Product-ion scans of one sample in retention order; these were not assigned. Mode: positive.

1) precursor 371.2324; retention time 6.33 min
51.9569 10, 171.0583 11, 172.0591 10, 175.0738 10, 185.0649 13, 198.0800 12, 200.0590 18, 201.0580 15, 214.0765 22, 226.0760 10, 236.9550 10, 247.9330 12, 267.1439 10, 271.9250 12, 339.2082 100, 340.2077 20, 357.1286 10, 371.2333 30

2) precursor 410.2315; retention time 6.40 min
95.0879 12, 115.0338 11, 120.0770 9, 159.0678 25, 162.9492 12, 178.1188 10, 186.0821 13, 227.0869 11, 243.1635 10, 248.9445 10, 264.2724 11, 287.1718 10, 288.0720 10, 288.1967 100, 289.1967 33, 290.1981 10, 311.3628 12, 407.1559 11

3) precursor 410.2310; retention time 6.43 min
95.8649 8, 130.9995 9, 145.0425 8, 162.0531 16, 172.0681 12, 184.0734 8, 186.0910 10, 206.9649 8, 210.9735 8, 275.1662 10, 285.8765 11, 286.1701 8, 287.8933 10, 288.0822 10, 288.1949 100, 289.2038 12, 290.1880 11, 371.1703 13

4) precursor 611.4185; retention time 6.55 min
137.0588 12, 200.1022 12, 284.1921 11, 285.0540 10, 297.1924 13, 297.3189 11, 298.2157 72, 299.2206 13, 311.1283 10, 314.2117 100, 315.2089 10, 316.2227 10, 383.9400 12, 421.2227 10, 426.3871 10, 501.9046 12, 508.8222 10, 518.7530 11

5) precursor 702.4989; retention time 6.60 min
87.0420 15, 124.9950 9, 177.1069 13, 184.0721 100, 185.0736 21, 246.9853 10, 265.2527 12, 267.1208 12, 327.0672 10, 336.1676 11, 357.1432 11, 371.1691 18, 446.1157 10, 488.2946 11, 506.3542 10, 564.5009 11, 589.1928 11, 644.0085 10

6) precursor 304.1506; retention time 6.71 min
123.0800 12, 124.1143 13, 159.0675 25, 160.0703 25, 162.0518 17, 172.0720 14, 173.0773 13, 187.0741 12, 191.0263 15, 230.1228 14, 243.1360 15, 247.0447 12, 265.7452 13, 266.2899 19, 269.1391 12, 284.2986 19, 285.2923 12, 302.2108 100

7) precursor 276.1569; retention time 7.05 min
118.0317 14, 130.8562 13, 131.0768 13, 146.0597 16, 147.0697 19, 148.0215 13, 155.0862 12, 173.0850 12, 174.0589 17, 174.1193 12, 175.0614 100, 176.0629 17, 184.0762 12, 188.0713 28, 189.0728 12, 192.0618 14, 228.1010 13, 274.1773 28

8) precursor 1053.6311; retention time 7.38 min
184.0816 4, 281.0504 4, 294.0545 5, 379.1697 13, 380.1745 4, 420.1988 4, 457.7875 5, 527.3069 6, 528.3214 7, 543.2924 7, 544.2976 14, 545.2855 4, 546.3441 10, 549.3000 100, 550.3011 33, 551.3032 9, 578.5197 5, 1051.4757 6

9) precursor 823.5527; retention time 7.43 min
129.0502 12, 218.0572 12, 303.9957 16, 313.1548 18, 372.9384 12, 403.2271 13, 451.1137 11, 455.2920 36, 456.2910 11, 527.3161 100, 528.3256 42, 529.3212 22, 530.3350 13, 553.8359 15, 644.0152 12, 653.4070 11, 691.1473 14, 821.5178 19

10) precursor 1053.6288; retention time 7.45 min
142.0275 12, 215.0500 16, 274.8170 14, 349.2346 13, 430.9348 13, 471.0677 13, 546.6456 15, 548.7111 12, 549.3001 100, 550.3043 46, 551.3018 24, 552.3060 12, 579.9459 12, 639.2114 15, 725.5710 14, 865.6562 14, 886.3719 14, 958.5302 12

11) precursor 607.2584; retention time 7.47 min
129.9550 14, 146.0186 13, 171.1343 12, 172.1109 13, 184.0682 14, 301.1428 10, 319.2094 11, 325.0786 12, 341.1353 13, 375.7959 12, 376.9914 11, 379.1703 100, 380.1670 13, 382.1772 11, 400.2346 10, 514.1927 13, 549.2967 22, 605.4202 13

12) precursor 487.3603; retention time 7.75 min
98.0592 18, 105.0701 11, 156.9882 11, 164.9320 9, 265.0259 15, 291.0420 11, 293.1756 10, 302.8560 11, 326.0683 12, 340.3095 16, 340.3351 9, 352.2423 13, 385.9012 10, 400.1906 12, 405.1689 9, 409.1962 14, 453.3155 9, 487.3566 100

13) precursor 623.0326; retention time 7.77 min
314.2213 18, 331.9548 42, 351.9630 18, 358.0152 14, 379.1706 17, 393.9710 22, 395.9649 16, 415.9715 26, 433.9895 15, 455.9871 23, 477.9879 39, 540.0043 89, 558.0223 46, 559.0234 18, 561.5436 14, 602.9611 14, 621.4312 15, 623.0329 100

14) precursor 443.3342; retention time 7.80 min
102.0894 13, 105.0008 10, 155.0168 11, 167.0141 11, 172.9568 10, 178.0737 10, 180.9923 19, 195.0113 25, 209.0236 47, 210.0310 20, 226.9671 11, 270.1866 11, 283.2637 10, 315.1944 12, 340.3259 14, 341.3200 19, 368.0632 11, 443.3341 100

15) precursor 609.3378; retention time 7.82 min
184.0708 6, 265.1037 7, 268.1679 6, 271.0565 6, 300.0605 10, 302.9184 9, 305.2478 8, 331.2144 7, 341.1058 7, 364.7112 7, 379.1621 7, 433.4264 7, 435.2327 7, 475.2617 7, 560.0560 7, 594.3280 10, 606.3828 7, 609.3373 100

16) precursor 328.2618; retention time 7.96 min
81.0656 10, 127.0816 9, 132.0025 9, 149.1118 10, 159.0657 19, 160.0668 11, 173.0850 8, 177.0698 8, 184.0771 11, 186.2194 18, 186.9568 9, 188.0622 9, 199.0853 9, 200.1048 9, 221.8512 10, 282.1846 9, 326.3763 25, 328.2607 100

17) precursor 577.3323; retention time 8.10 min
104.9887 10, 149.0179 11, 233.1135 13, 243.1348 8, 261.1442 11, 270.2162 9, 302.1579 10, 305.1334 9, 348.9412 11, 352.7204 10, 379.1693 100, 379.2722 9, 380.1704 25, 381.1739 13, 407.1992 59, 408.2086 34, 418.1925 9, 577.3316 27

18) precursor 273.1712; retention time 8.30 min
82.9849 12, 132.0505 11, 134.0648 11, 142.9410 11, 147.0689 11, 159.0453 16, 174.0488 13, 175.0606 100, 175.0862 14, 176.0670 13, 188.0691 11, 200.0739 11, 214.0977 13, 224.0686 15, 230.1227 12, 238.1250 11, 254.2482 12, 257.2237 12

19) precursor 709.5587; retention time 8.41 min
123.1154 11, 129.0548 13, 147.0607 11, 148.0677 14, 184.0713 20, 201.0709 12, 226.8478 11, 228.2212 11, 351.2560 11, 353.2664 100, 354.2695 30, 363.9415 11, 379.2809 89, 380.2889 29, 426.1412 12, 513.1993 12, 529.0955 12, 705.5623 12

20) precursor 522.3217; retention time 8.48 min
162.0500 10, 178.0820 12, 188.9496 12, 199.1053 10, 220.1672 11, 238.1468 12, 242.2814 9, 259.0670 12, 268.2888 10, 286.1795 100, 287.1868 24, 339.2805 12, 343.1875 10, 361.3106 11, 428.7509 10, 431.2365 13, 480.3420 10, 519.2721 12

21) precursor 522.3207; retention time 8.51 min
97.0619 12, 98.9828 14, 111.0752 11, 155.0097 13, 162.0500 12, 264.2697 11, 269.2534 13, 270.1904 13, 271.2796 16, 284.2190 13, 286.1805 100, 287.1816 18, 346.8836 11, 401.2419 13, 430.2215 11, 441.3776 11, 519.2830 11, 522.3160 15

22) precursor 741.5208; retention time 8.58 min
95.0830 19, 120.9645 41, 164.0074 100, 184.0749 15, 337.2946 14, 340.3683 14, 357.9061 14, 380.2811 27, 459.2518 17, 513.3065 14, 577.5197 31, 599.4987 32, 600.5027 36, 601.4927 16, 603.5345 85, 604.5386 39, 697.4820 22, 741.5125 22

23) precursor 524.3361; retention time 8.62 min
113.0066 4, 134.0108 4, 136.0899 4, 155.0045 4, 162.0497 5, 243.1574 5, 251.0914 4, 269.8371 4, 286.1792 15, 287.1888 4, 288.1956 100, 289.1982 34, 290.1966 4, 291.2073 4, 292.2471 5, 350.3050 4, 522.5805 4, 524.3331 6

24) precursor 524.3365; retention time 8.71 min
91.9107 9, 125.0195 8, 133.0805 9, 156.9784 11, 159.1201 9, 184.0655 8, 191.7880 9, 249.2177 9, 268.2657 9, 270.3142 9, 287.8361 10, 288.1954 100, 288.9130 8, 289.1970 15, 291.2321 11, 337.1925 8, 521.3184 10, 522.5854 15

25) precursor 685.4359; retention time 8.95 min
133.0874 12, 151.0724 10, 167.8091 13, 184.0741 33, 204.0810 12, 215.1637 10, 236.1721 11, 240.8476 13, 275.1928 13, 331.3377 15, 353.2844 10, 358.2712 10, 387.1757 13, 570.3019 10, 623.4929 10, 651.0309 10, 665.4589 13, 685.4377 100

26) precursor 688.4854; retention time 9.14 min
117.0906 18, 173.1190 12, 175.1302 11, 200.1245 12, 233.1744 19, 247.2320 12, 350.2658 12, 395.2709 11, 549.4860 40, 550.0851 12, 550.4930 15, 551.5007 100, 551.5670 16, 552.5009 12, 685.4333 66, 686.4346 23, 686.5471 11, 686.6666 12

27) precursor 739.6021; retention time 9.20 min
120.9655 20, 160.0418 10, 164.0064 30, 184.0731 40, 212.2200 9, 260.1678 10, 297.7237 9, 319.1066 9, 381.2980 100, 382.3025 13, 577.5157 21, 599.4951 21, 601.5091 14, 603.5361 17, 682.4781 20, 683.4755 9, 697.4836 21, 736.4932 11

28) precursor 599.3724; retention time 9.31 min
81.0674 8, 115.0722 7, 182.1501 6, 188.0923 7, 189.1624 6, 286.1795 100, 286.2285 7, 287.1832 19, 288.1962 8, 313.1950 22, 319.2128 6, 396.3885 11, 411.2012 7, 411.4189 8, 421.2303 6, 473.2572 7, 596.5903 9, 596.7097 7

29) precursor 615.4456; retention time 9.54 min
113.0714 21, 117.0919 20, 153.1218 15, 183.2087 15, 184.0681 12, 203.1340 15, 260.1619 16, 276.1563 14, 286.1689 13, 312.2917 18, 313.2986 24, 319.2234 15, 331.1594 13, 345.0233 14, 433.0167 14, 499.3020 16, 511.2772 15, 615.4431 100

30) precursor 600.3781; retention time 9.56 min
105.0639 12, 135.0529 10, 144.0386 11, 161.0718 14, 173.0770 12, 183.1037 10, 214.0975 10, 260.1657 18, 261.1760 11, 283.2589 10, 285.1947 12, 288.1934 100, 288.2450 12, 313.1925 24, 316.2284 16, 342.2667 9, 446.4554 9, 466.3417 10

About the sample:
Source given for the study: Homo sapiens
Instrument: maXis
Preparation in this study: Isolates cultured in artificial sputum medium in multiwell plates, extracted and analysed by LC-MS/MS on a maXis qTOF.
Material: culture
Medium: artificial sputum medium
Study: CF Strains ASM Media
